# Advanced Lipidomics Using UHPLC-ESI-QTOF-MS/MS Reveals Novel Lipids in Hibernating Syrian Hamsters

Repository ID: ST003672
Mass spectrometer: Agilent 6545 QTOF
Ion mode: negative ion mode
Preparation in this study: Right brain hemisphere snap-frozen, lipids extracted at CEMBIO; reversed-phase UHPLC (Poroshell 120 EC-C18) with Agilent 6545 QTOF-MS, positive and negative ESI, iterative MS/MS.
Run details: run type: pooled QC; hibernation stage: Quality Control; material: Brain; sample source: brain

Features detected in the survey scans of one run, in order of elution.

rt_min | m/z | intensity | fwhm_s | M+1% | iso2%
8.20 | 767.531 | 2.5e3 | 9 | 15 | -
8.20 | 664.282 | 1.7e3 | 10 | - | -
8.20 | 1092.533 | 1.7e3 | 9 | - | -
8.20 | 746.284 | 1.1e3 | 9 | - | -
8.20 | 868.506 | 7.6e2 | 10 | 61 | -
8.21 | 775.528 | 1.6e3 | 8 | - | -
8.21 | 862.502 | 8.0e2 | 10 | - | -
8.22 | 776.525 | 1.8e3 | 8 | 42 | -
8.22 | 757.538 | 1.7e3 | 9 | 50 | -
8.22 | 762.544 | 1.3e3 | 9 | 38 | -
8.22 | 653.494 | 9.0e2 | 8 | - | -
8.24 | 667.514 | 1.3e3 | 38 | 68 | -
8.25 | 761.540 | 2.9e3 | 9 | - | -
8.26 | 754.538 | 2.2e3 | 9 | 53 | -
8.28 | 115.920 | 1.5e3 | 73 | - | -
8.28 | 582.368 | 9.7e2 | 18 | - | -
8.29 | 305.022 | 1.9e3 | 61 | - | -
8.29 | 778.543 | 1.1e3 | 6 | 38 | -
8.30 | 167.975 | 1.4e3 | 39 | - | -
8.30 | 455.277 | 9.4e2 | 66 | 35 | -
8.30 | 675.021 | 8.1e2 | 18 | - | -
8.31 | 608.525 | 3.3e3 | 8 | 39 | -
8.31 | 156.942 | 1.1e3 | 44 | - | -
8.31 | 471.280 | 1.1e3 | 59 | - | -
8.31 | 352.998 | 9.1e2 | 18 | - | -
8.31 | 611.500 | 8.9e2 | 8 | - | -
8.32 | 429.013 | 1.2e3 | 21 | - | -
8.32 | 146.968 | 1.1e3 | 16 | - | -
8.32 | 116.972 | 9.9e2 | 11 | - | -
8.32 | 427.017 | 7.8e2 | 27 | - | -
8.33 | 852.586 | 3.3e3 | 8 | 48 | -
8.33 | 143.991 | 1.1e3 | 13 | - | -
8.33 | 182.970 | 8.9e2 | 19 | - | -
8.33 | 170.832 | 8.5e2 | 14 | - | -
8.34 | 701.511 | 5.6e3 | 8 | 43 | 12
8.34 | 387.025 | 3.1e3 | 56 | 14 | -
8.34 | 347.010 | 2.5e3 | 30 | - | -
8.34 | 1006.009 | 1.0e3 | 28 | - | -
8.34 | 265.007 | 7.8e2 | 54 | - | -
8.35 | 147.004 | 1.8e3 | 32 | - | -
8.35 | 158.938 | 1.0e3 | 57 | - | -
8.35 | 345.014 | 9.8e2 | 53 | - | -
8.35 | 168.972 | 4.2e3 | 70 | - | -
8.35 | 469.026 | 1.9e3 | 57 | 19 | -
8.35 | 593.019 | 1.5e3 | 14 | - | -
8.35 | 847.558 | 1.3e3 | 10 | - | -
8.35 | 228.938 | 1.3e3 | 9 | - | -
8.36 | 887.567 | 3.3e3 | 6 | 57 | -
8.36 | 511.016 | 1.9e3 | 29 | - | -
8.37 | 223.019 | 1.6e3 | 30 | - | -
8.37 | 142.019 | 1.1e3 | 15 | - | -
8.37 | 183.004 | 1.0e3 | 19 | - | -
8.38 | 854.590 | 1.2e3 | 9 | - | -
8.38 | 439.320 | 8.1e2 | 13 | 41 | -
8.38 | 172.829 | 7.7e2 | 10 | - | -
8.39 | 149.978 | 1.9e3 | 58 | - | -
8.40 | 968.582 | 9.2e2 | 7 | - | -
8.40 | 914.583 | 1.1e3 | 9 | - | -
8.41 | 879.605 | 3.0e3 | 9 | - | -
8.41 | 788.525 | 2.3e3 | 9 | 57 | -
8.41 | 521.274 | 1.6e3 | 77 | - | -
8.41 | 904.527 | 8.5e2 | 13 | - | -
8.42 | 870.523 | 8.4e2 | 11 | - | -
8.44 | 913.580 | 1.7e3 | 8 | - | -
8.44 | 880.606 | 1.3e3 | 9 | 32 | -
8.45 | 878.601 | 6.1e3 | 9 | - | -
8.45 | 860.591 | 4.0e3 | 8 | - | -
8.45 | 741.526 | 3.8e3 | 10 | 28 | -
8.45 | 768.554 | 5.9e3 | 9 | 50 | 19
8.46 | 792.553 | 3.2e3 | 7 | 53 | 20
8.46 | 844.490 | 9.6e2 | 10 | - | -
8.47 | 481.425 | 3.1e3 | 34 | - | -
8.47 | 861.594 | 2.1e3 | 8 | 35 | -
8.47 | 622.270 | 2.0e3 | 10 | - | -
8.47 | 846.600 | 1.5e3 | 6 | 67 | 27
8.47 | 540.267 | 1.4e3 | 10 | - | -
8.47 | 441.261 | 1.4e3 | 61 | - | -
8.47 | 418.325 | 7.8e2 | 32 | - | -
8.48 | 682.291 | 1.6e3 | 9 | - | -
8.49 | 992.520 | 4.1e3 | 10 | 54 | 17
8.49 | 843.593 | 2.5e3 | 11 | 36 | -
8.49 | 831.497 | 1.9e3 | 10 | - | -
8.49 | 813.549 | 1.6e3 | 13 | - | -
8.49 | 713.511 | 1.4e3 | 8 | - | -
8.49 | 764.294 | 1.1e3 | 10 | - | -
8.49 | 1018.515 | 8.8e2 | 9 | - | -
8.49 | 109.010 | 7.6e2 | 33 | - | -
8.50 | 866.590 | 3.4e3 | 16 | - | -
8.50 | 1074.523 | 2.2e3 | 10 | 58 | 27
8.50 | 600.288 | 1.5e3 | 10 | - | -
8.50 | 950.510 | 1.2e3 | 9 | 51 | 43
8.50 | 482.428 | 1.1e3 | 34 | - | -
8.50 | 1494.030 | 9.9e2 | 6 | 115 | 50
8.50 | 291.199 | 4.2e3 | 11 | 21 | -
8.50 | 704.273 | 1.5e3 | 8 | 38 | -
8.50 | 518.290 | 1.2e3 | 8 | - | -
8.50 | 1516.012 | 1.0e3 | 6 | 91 | 47
8.50 | 306.217 | 8.1e2 | 8 | - | -
8.50 | 853.513 | 7.9e2 | 8 | - | -
8.51 | 842.590 | 4.7e3 | 12 | - | -
